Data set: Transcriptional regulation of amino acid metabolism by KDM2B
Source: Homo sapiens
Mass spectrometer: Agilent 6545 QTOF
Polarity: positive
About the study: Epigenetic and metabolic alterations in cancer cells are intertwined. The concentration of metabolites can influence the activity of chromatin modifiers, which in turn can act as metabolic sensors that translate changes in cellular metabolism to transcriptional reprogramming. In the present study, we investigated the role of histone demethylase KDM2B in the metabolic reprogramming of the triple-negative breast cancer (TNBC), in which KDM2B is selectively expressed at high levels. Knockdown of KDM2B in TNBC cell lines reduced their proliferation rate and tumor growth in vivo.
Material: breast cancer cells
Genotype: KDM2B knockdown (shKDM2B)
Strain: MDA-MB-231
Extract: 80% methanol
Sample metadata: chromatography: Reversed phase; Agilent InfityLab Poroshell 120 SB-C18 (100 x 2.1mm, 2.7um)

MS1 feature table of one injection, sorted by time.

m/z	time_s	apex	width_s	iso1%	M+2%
364.2315	487	2.6e5	21	-	-
1187.3577	487	1.7e5	12	-	-
306.2264	489	2.7e5	10	-	-
792.5762	489	2.0e5	14	-	-
216.1485	490	3.2e5	18	-	-
475.2387	490	2.5e5	6	-	-
136.1117	490	2.1e5	4	-	-
218.1381	491	3.5e5	32	-	-
679.2094	491	2.4e5	14	-	-
332.1694	491	2.2e5	16	-	-
292.1744	491	1.6e5	42	-	-
566.0484	492	2.4e5	17	-	-
904.8723	492	2.3e5	15	-	-
646.7698	492	2.2e5	18	-	-
905.0724	493	2.5e5	38	-	-
334.1849	493	2.0e5	70	-	-
490.2845	493	1.9e5	4	-	-
459.2791	494	1.8e5	4	-	-
257.1850	494	7.0e5	7	-	-
392.1616	496	4.5e5	5	24	-
599.3445	496	3.4e5	4	79	-
529.2296	496	2.6e5	3	30	-
125.0959	498	1.6e5	8	-	-
290.1953	499	5.1e5	22	16	-
1184.8560	499	3.4e5	24	-	-
794.0782	499	1.6e5	7	175	-
948.0875	500	6.5e5	16	-	-
304.1746	500	6.5e5	14	19	-
681.2112	500	2.1e5	10	-	-
565.7990	500	1.7e5	20	-	-
681.3547	500	1.6e5	8	-	-
276.1438	501	5.7e5	13	12	-
593.0579	501	3.4e5	20	-	-
176.1431	501	3.3e5	85	-	-
646.6260	501	3.0e5	6	-	-
952.8911	501	2.9e5	24	-	-
953.4935	501	2.4e5	24	-	-
948.6884	501	2.4e5	26	-	-
646.4823	501	2.1e5	13	-	-
1130.8395	501	2.0e5	9	-	-
226.1582	501	4.3e5	7	-	-
313.1537	501	2.5e5	5	35	-
794.2435	501	2.1e5	21	121	-
953.6921	501	2.0e5	9	-	-
754.3959	501	1.7e5	31	-	-
646.9128	501	1.6e5	5	-	-
677.4930	502	3.9e5	24	-	-
790.0737	502	3.9e5	17	116	-
677.6379	502	3.5e5	15	-	-
139.1115	502	2.1e5	12	-	-
905.2717	502	2.0e5	15	-	-
592.6818	502	1.6e5	10	-	-
204.1228	503	9.2e5	5	-	-
947.8868	503	4.5e5	17	-	-
953.0910	503	4.1e5	24	19	-
953.2932	503	3.5e5	23	-	-
192.1225	503	2.7e5	8	-	-
182.1902	503	2.5e5	5	-	-
565.9237	503	2.1e5	8	-	-
681.0679	503	1.8e5	20	-	-
677.2075	503	1.7e5	11	-	-
203.1272	503	1.6e5	22	-	-
948.2880	503	6.2e5	24	-	-
948.4906	503	3.7e5	31	-	-
677.3500	503	3.7e5	14	-	-
592.9340	503	3.5e5	17	-	-
794.5780	503	3.2e5	17	-	-
592.8076	503	3.2e5	8	-	-
130.9874	503	3.1e5	51	-	-
677.7805	503	3.0e5	21	-	-
1184.6072	503	2.4e5	15	128	-
1185.3590	503	2.4e5	11	-	-
111.0805	503	2.3e5	45	-	-
136.1118	503	2.2e5	8	-	-
794.9121	503	2.0e5	7	-	-
952.6916	503	2.0e5	8	-	-
680.9253	503	1.6e5	10	-	-
546.3076	504	3.9e5	4	61	-
684.7843	504	3.4e5	4	72	-
790.5757	504	2.9e5	33	-	-
566.1739	504	1.7e5	6	-	-
182.0231	505	4.1e5	8	-	-
677.9232	505	2.2e5	11	-	-
194.1535	505	5.8e5	64	-	-
438.2298	505	4.1e5	4	22	-
745.4017	505	4.0e5	5	116	-
593.1840	505	2.4e5	20	-	-
199.1689	505	2.3e5	6	-	-
789.9079	505	1.9e5	22	-	-
125.0389	505	1.8e5	8	-	-
466.2626	505	1.8e5	4	-	-
790.2410	506	5.7e5	17	-	-
109.1013	508	5.8e5	7	-	-
128.1068	508	5.6e5	375	-	-
1131.0917	508	1.6e5	5	-	-
754.2287	508	2.5e5	15	-	-
947.6862	508	2.2e5	15	-	-
593.3082	508	1.8e5	8	-	-
276.1797	509	2.9e5	9	-	-
778.8250	510	2.1e5	4	83	-
360.2365	510	3.0e5	10	25	-
434.2734	510	1.9e5	15	22	-
406.2430	510	1.8e5	13	-	-
130.9627	511	2.6e5	8	-	-
336.2003	512	1.6e5	16	-	-
113.0961	513	1.8e5	6	-	-
232.1538	515	3.4e5	26	-	-
288.1950	517	2.8e5	85	-	-
756.3399	517	1.7e5	4	42	-
190.1070	517	2.1e5	3	-	-
179.0633	518	9.5e5	228	-	-
794.8889	518	2.0e5	4	85	-
229.1431	518	1.7e5	13	-	-
359.2286	519	9.7e5	5	-	-
464.3721	519	4.6e5	409	-	-
530.2623	519	2.5e5	5	58	-
219.1736	519	1.7e5	56	-	-
246.1694	519	6.7e5	13	14	-
238.1068	519	5.2e5	5	-	-
382.0979	519	2.3e5	5	43	-
419.3153	520	8.9e5	617	29	-
274.2009	520	7.7e5	10	14	-
157.1332	520	3.3e5	139	-	-
761.1913	520	3.3e5	4	31	19
330.1898	520	2.0e5	28	-	-
408.0593	520	1.8e5	3	44	-
471.2797	520	1.6e5	4	-	-
136.0214	521	3.4e5	28	-	-
276.1438	521	3.2e5	13	-	-
366.1747	522	3.1e5	5	15	-
125.0959	522	1.7e5	5	-	-
657.7281	524	2.5e5	4	124	-
272.1306	525	5.9e5	3	19	-
130.9627	525	2.8e5	10	-	-
346.2214	525	1.7e5	33	26	-
335.1051	526	6.7e5	5	-	-
380.1636	526	4.8e5	5	-	-
350.2067	526	2.1e5	4	-	-
344.2541	527	1.6e5	3	-	-
241.0151	529	5.4e5	6	11	-
373.2434	529	4.9e5	5	-	-
272.0337	529	2.7e5	4	-	-
250.0154	529	2.5e5	4	-	-
240.0072	529	2.4e5	4	-	-
254.9946	529	2.3e5	5	-	-
360.2367	531	1.6e5	13	-	-
659.6537	532	2.4e5	4	140	-
149.9972	533	2.0e5	322	-	-
213.1590	533	1.7e5	31	-	-
258.1697	534	4.5e5	8	-	-
130.9874	534	2.8e5	52	-	-
303.2271	534	2.3e5	5	-	-
274.1643	534	1.8e5	92	-	-
286.2008	534	1.7e5	21	-	-
284.6652	535	8.4e5	4	32	-
107.0524	535	3.4e5	3	-	-
568.3225	535	3.0e5	4	24	-
194.1173	536	4.8e5	263	-	-
644.7977	536	2.9e5	4	21	-
364.2316	536	2.8e5	11	25	-
336.2006	536	2.1e5	12	-	-
465.3757	536	1.6e5	247	-	-
136.1117	537	2.7e5	20	-	-
129.0909	537	1.8e5	68	-	-
366.2011	538	4.1e5	5	18	-
290.1586	538	1.9e5	15	-	-
362.2160	538	3.1e5	17	17	-
334.1849	538	3.0e5	18	22	-
481.2100	538	2.6e5	4	26	-
94.0654	538	1.9e5	258	-	-
204.1014	539	3.0e5	5	-	-
369.2341	539	1.8e5	5	-	-
249.1589	539	1.7e5	5	-	-
352.2324	540	2.6e5	14	19	-
200.1832	540	1.8e5	7	-	-
291.1150	542	8.0e5	4	-	-
169.1220	542	3.9e5	80	-	-
376.2246	542	2.7e5	3	-	-
91.0393	542	2.5e5	291	-	-
830.4434	543	4.3e5	5	97	-
257.0911	543	2.6e5	6	-	-
907.4929	543	1.8e5	3	82	-
575.1293	544	3.0e5	5	-	-
261.1000	544	2.3e5	5	-	-
167.1037	544	1.3e6	5	-	-
190.1798	544	9.2e5	6	-	-
189.1288	544	9.0e5	6	-	-
278.1931	544	8.4e5	6	13	-
233.1898	544	7.5e5	5	-	-
276.0644	544	6.6e5	5	-	-
107.0857	544	5.5e5	7	-	-
277.0725	544	5.4e5	4	-	-
277.1968	544	4.4e5	6	-	-
81.0703	544	4.2e5	5	-	-
248.2023	544	3.2e5	5	-	-
91.0545	544	2.4e5	5	-	-
243.0510	544	1.9e5	4	-	-
229.0741	544	1.9e5	3	-	-
292.2088	544	1.6e5	3	-	-
699.3568	545	2.7e5	4	52	-
360.2365	545	1.9e5	18	-	-
474.7440	547	5.5e5	5	55	-
104.1072	547	8.8e5	70	-	-
172.9764	547	8.4e5	335	-	-
290.1950	547	2.0e5	16	-	-
215.0697	548	5.7e5	10	-	-
515.1686	548	3.7e5	6	26	-
250.1280	548	1.7e5	11	-	-
838.4277	549	2.0e5	7	-	-
303.2270	549	1.9e5	6	-	-
123.0803	550	2.3e5	17	-	-
453.3419	551	2.9e5	5	30	-
344.2058	551	1.7e5	22	-	-
218.1744	551	1.6e5	10	-	-
608.3853	551	8.8e5	4	31	9
313.2087	551	5.6e5	5	31	-
222.2059	552	3.8e5	5	-	-
103.0755	553	7.7e5	120	-	-
209.2006	553	1.8e5	6	-	-
761.1915	554	6.1e5	5	38	16
381.6017	554	3.8e5	4	-	-
262.2007	554	3.4e5	7	17	-
583.3064	554	2.7e5	8	93	-
408.0594	554	1.7e5	5	53	-
232.1803	554	1.7e5	24	-	-
155.1173	554	3.3e5	11	-	-
583.5570	554	2.9e5	9	37	-
232.1538	554	1.9e5	15	-	-
426.1688	554	1.8e5	5	-	-
398.1374	554	1.7e5	5	-	-
777.4068	555	1.8e5	7	109	-
642.1892	556	1.0e6	10	27	9
257.1849	556	1.7e5	10	-	-
745.7119	558	3.3e5	4	127	-
515.1685	558	4.5e5	6	24	-
355.2194	558	1.8e5	3	59	-
299.1483	559	5.2e5	5	-	-
316.1751	559	4.5e5	6	14	-
344.2056	559	3.5e5	8	19	-
370.2017	559	1.6e5	5	28	-
720.3731	560	9.9e5	4	118	-
229.1906	560	3.0e5	8	-	-
288.1800	560	2.4e5	6	-	-
290.1589	560	2.1e5	7	-	-
321.5975	561	3.4e5	15	-	-
139.1115	561	1.8e5	28	-	-
481.1746	561	1.6e5	4	-	-
346.2219	562	3.7e5	17	-	-
228.1588	562	3.3e5	6	-	-
453.0401	562	2.7e5	6	21	-
273.2163	562	1.8e5	5	-	-
439.0616	562	1.8e5	5	-	-
375.0972	562	1.6e5	5	-	-
169.1330	563	6.2e5	16	-	-
318.1900	563	5.3e5	22	-	-
130.1589	563	4.0e5	125	-	-
184.1327	563	1.9e5	8	-	-
247.2009	563	1.8e5	7	-	-
202.1431	563	2.8e5	9	-	-
136.1117	563	2.7e5	5	-	-
182.0230	564	4.4e5	393	-	-
251.1846	564	2.2e5	10	-	-
371.1956	565	1.8e5	5	-	-
135.0802	565	6.0e5	12	-	-
809.0807	565	4.9e5	6	141	-
280.1751	565	3.5e5	5	-	-
245.1377	565	2.9e5	6	-	-
117.1022	566	4.9e5	96	-	-
101.0963	567	3.8e5	27	-	-
162.9887	567	1.3e6	332	-	-
335.2214	567	1.1e6	5	31	-
181.0378	567	4.3e5	171	-	-
652.4115	567	2.6e5	5	42	-
252.1967	568	6.0e5	5	-	-
107.0703	568	5.4e5	5	-	-
292.1744	569	1.6e5	34	-	-
702.6975	570	9.6e5	4	116	-
320.2059	570	2.5e5	29	-	-
366.2011	570	9.3e5	4	20	-
486.1357	571	1.9e5	4	16	-
381.1110	572	4.8e5	5	20	-
161.0957	572	2.6e5	8	-	-
377.2334	572	2.0e5	6	29	-
316.2114	573	2.0e5	22	-	-
453.0402	574	4.0e5	5	19	-
290.1951	574	3.0e5	26	18	-
266.9795	574	1.9e5	14	-	-
181.0705	574	5.7e5	9	-	-
375.0970	574	3.0e5	5	-	-
228.1356	574	2.6e5	6	-	-
335.1051	574	2.3e5	6	-	-
439.0616	574	1.8e5	5	-	-
792.4522	574	1.6e5	4	88	-
282.1325	575	1.2e6	4	17	-
195.0866	575	6.3e5	15	-	-
262.1645	575	3.8e5	14	14	-
184.0813	575	3.5e5	11	-	-
237.0751	575	2.7e5	4	-	-
213.1119	576	3.8e5	8	-	-
167.1064	576	2.7e5	231	-	-
211.1325	576	1.6e5	15	-	-
611.2715	577	9.2e5	5	63	-
153.1271	577	4.0e5	212	-	-
177.9800	577	5.6e5	492	-	-
390.2479	577	1.8e5	35	-	-
632.3182	577	1.6e5	6	88	-
216.1952	578	2.5e5	145	-	-
367.2450	579	1.8e5	4	45	-
139.0751	579	1.7e5	8	-	-
332.2062	579	3.3e5	52	-	-
360.2365	579	2.6e5	15	23	-
632.5696	579	1.9e5	7	43	-
876.8798	579	1.8e5	5	97	-
107.0856	579	1.8e5	42	-	-
232.1539	580	8.0e5	7	9	-
130.9874	580	3.2e5	4	-	-
208.1537	581	1.3e6	5	10	-
131.1066	581	5.1e5	3	-	-
141.0906	581	4.1e5	37	-	-
113.0598	581	3.4e5	8	-	-
204.1225	581	2.6e5	6	-	-
246.2060	581	3.6e5	8	18	-
151.1115	582	7.2e5	8	-	-
125.0959	583	6.5e5	22	11	-
357.2352	583	6.1e5	6	40	-
169.1220	583	5.2e5	22	-	-
93.0702	583	2.8e5	12	-	-
186.1485	583	2.5e5	9	-	-
213.1590	583	1.8e5	6	-	-
582.0652	583	1.8e5	5	-	-
581.8128	583	1.7e5	4	-	-
258.1697	583	3.1e5	13	-	-
404.2639	583	2.5e5	24	-	-
309.2280	584	8.1e5	5	15	-
211.0962	585	6.0e5	5	-	-
256.1533	585	5.2e5	5	-	-
376.2327	585	4.3e5	21	-	-
479.2858	586	1.3e6	5	25	4
139.1115	586	1.9e5	6	-	-
399.2459	586	1.8e5	4	26	-
276.1797	587	3.8e5	13	-	-
130.9874	588	3.1e5	11	-	-
129.1271	588	1.6e5	14	-	-
260.1849	588	5.6e5	11	11	-
555.2861	588	5.3e5	5	25	6
887.8766	588	3.0e5	4	85	-
248.1484	588	2.8e5	14	-	-
348.2013	588	2.3e5	10	18	-
229.1430	588	1.8e5	8	-	-
377.0438	589	3.9e5	4	25	-
215.1274	589	3.7e5	13	-	-
487.0137	589	1.9e5	4	-	-
893.4784	590	8.7e5	5	99	-
454.9874	590	6.7e5	5	22	9
400.1205	590	6.5e5	4	24	-
123.0803	590	3.4e5	51	-	-
195.1009	590	2.5e5	5	-	-
486.0055	590	1.8e5	4	-	-
441.0080	590	1.6e5	4	-	-
197.1169	590	1.6e5	104	-	-
206.1382	591	1.4e6	7	10	-
217.1427	591	6.6e5	7	-	-
189.1115	591	4.3e5	7	-	-
203.1272	591	3.5e5	8	-	-
139.0751	592	1.8e5	12	-	-
296.0830	593	3.0e5	6	-	-
290.1586	593	2.8e5	8	14	-
243.0867	593	4.4e5	5	-	-
379.2478	595	5.5e5	6	34	-
139.1115	597	1.6e5	9	-	-
205.0025	597	7.4e5	379	-	-
191.1536	597	4.8e5	131	-	-
518.2598	597	1.9e5	5	59	-
358.2217	597	1.7e5	57	-	-
130.9627	599	2.8e5	16	-	-
136.0214	599	2.8e5	15	-	-
230.1746	600	3.7e5	15	-	-
195.1377	600	2.8e5	14	-	-
213.1479	600	2.6e5	17	-	-
258.2060	600	2.1e5	13	-	-
868.1378	600	8.1e5	4	145	-
190.1432	602	3.1e5	6	-	-
218.1744	602	1.7e5	6	-	-
173.1168	603	2.0e5	10	-	-
83.0860	604	4.0e5	162	-	-
510.0448	604	7.5e5	4	20	13
478.1063	604	3.2e5	4	21	-
130.1226	605	1.2e6	3	-	-
180.1015	605	1.9e5	72	-	-
416.1547	606	2.4e5	5	23	-
552.2893	607	7.1e5	6	101	-
334.2211	607	4.5e5	8	20	-
306.1904	607	2.9e5	19	-	-
450.1684	607	1.7e5	5	-	-
827.9309	607	1.6e5	7	108	-
234.2054	608	2.6e5	5	-	-
401.2607	609	3.0e5	4	47	-
304.2111	609	2.5e5	14	19	-
208.1328	609	1.7e5	12	-	-
249.1510	609	2.5e5	6	-	-
